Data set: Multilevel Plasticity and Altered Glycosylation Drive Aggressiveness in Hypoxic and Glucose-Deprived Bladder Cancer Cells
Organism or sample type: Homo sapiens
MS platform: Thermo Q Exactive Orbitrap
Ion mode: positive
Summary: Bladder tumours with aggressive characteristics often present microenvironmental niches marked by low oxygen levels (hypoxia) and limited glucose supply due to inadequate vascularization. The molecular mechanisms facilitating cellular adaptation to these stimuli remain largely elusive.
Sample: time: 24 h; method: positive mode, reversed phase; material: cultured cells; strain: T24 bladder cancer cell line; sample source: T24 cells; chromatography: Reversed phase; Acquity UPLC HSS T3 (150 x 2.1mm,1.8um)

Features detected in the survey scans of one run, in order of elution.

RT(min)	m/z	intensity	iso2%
4.75	289.9269	6.9e4	-
4.75	401.8740	6.6e4	-
4.75	83.0862	6.1e4	-
4.75	168.1383	5.7e4	-
4.77	91.0281	3.1e5	-
4.77	161.0502	1.8e5	-
4.77	182.9918	1.6e5	-
4.77	285.1671	1.2e5	-
4.77	179.0719	9.1e4	-
4.77	97.5343	7.5e4	-
4.77	189.1104	6.3e4	-
4.79	104.0091	6.6e4	-
4.79	101.0966	5.9e4	-
4.79	148.1120	5.4e4	-
4.81	417.8463	1.2e5	-
4.81	126.0242	7.2e4	-
4.83	200.1646	2.4e5	-
4.83	268.1881	2.1e5	-
4.83	113.9971	1.2e5	-
4.83	113.9702	1.2e5	-
4.83	154.4858	9.9e4	-
4.83	183.1380	8.7e4	-
4.83	124.0871	7.6e4	-
4.83	302.9139	7.4e4	-
4.83	196.0040	6.7e4	-
4.85	232.9675	1.0e5	-
4.85	90.0749	6.8e4	-
4.85	131.0858	6.1e4	-
4.85	165.1275	6.1e4	-
4.87	610.1831	7.9e4	-
4.87	149.1172	7.9e4	-
4.87	153.0545	6.8e4	-
4.89	362.3262	3.0e5	-
4.89	115.9644	2.0e5	-
4.89	290.2688	1.9e5	-
4.89	96.9724	1.7e5	-
4.89	136.0046	1.3e5	-
4.89	113.9509	9.4e4	-
4.89	159.1168	7.9e4	-
4.91	181.0285	2.0e5	-
4.91	233.9666	8.2e4	-
4.91	186.2217	7.8e4	-
4.91	148.4746	6.9e4	-
4.94	136.0639	2.1e5	-
4.94	157.0834	1.3e5	-
4.94	165.0510	1.0e5	-
4.94	105.4925	9.8e4	-
4.94	261.1096	8.9e4	-
4.94	281.0945	8.7e4	-
4.94	177.0911	7.3e4	-
4.94	101.0795	7.2e4	-
4.94	184.9894	6.1e4	-
4.96	129.1105	1.1e5	-
4.96	138.0629	9.3e4	-
4.96	82.0198	7.0e4	-
4.96	205.0172	5.9e4	-
4.98	165.9829	2.2e5	-
4.98	199.1805	1.8e5	-
4.98	175.1118	6.0e4	-
5.00	267.0789	1.6e5	-
5.00	162.9737	1.0e5	-
5.00	167.1430	1.0e5	-
5.00	111.5412	7.6e4	-
5.00	164.1264	6.6e4	-
5.02	154.9966	1.6e5	-
5.02	98.5157	1.0e5	-
5.02	148.1121	6.5e4	-
5.02	123.0918	6.1e4	-
5.04	128.5140	1.2e5	-
5.04	149.0295	7.4e4	-
5.04	114.0957	6.8e4	-
5.04	124.0760	6.7e4	-
5.06	113.9607	1.3e5	-
5.08	288.2894	9.6e4	-
5.08	143.0489	8.3e4	-
5.08	126.0055	7.6e4	-
5.08	129.0530	6.4e4	-
5.08	140.1150	6.4e4	-
5.10	113.9316	1.4e5	-
5.10	154.9388	1.3e5	-
5.10	329.9329	1.1e5	-
5.10	109.9896	9.9e4	-
5.10	150.9511	7.2e4	-
5.10	182.9194	6.9e4	-
5.12	127.9825	8.7e4	-
5.12	191.9776	8.3e4	-
5.12	83.0862	6.3e4	-
5.14	317.1148	3.1e5	-
5.14	82.0229	2.9e5	-
5.14	72.0452	1.5e5	-
5.14	154.9840	1.3e5	-
5.14	116.0022	1.3e5	-
5.14	140.4883	7.4e4	-
5.14	103.0951	6.6e4	-
5.14	74.0330	5.9e4	-
5.16	136.0384	1.5e5	-
5.16	224.0117	1.5e5	-
5.16	155.0104	1.0e5	-
5.16	215.1252	1.0e5	-
5.16	113.9767	9.5e4	-
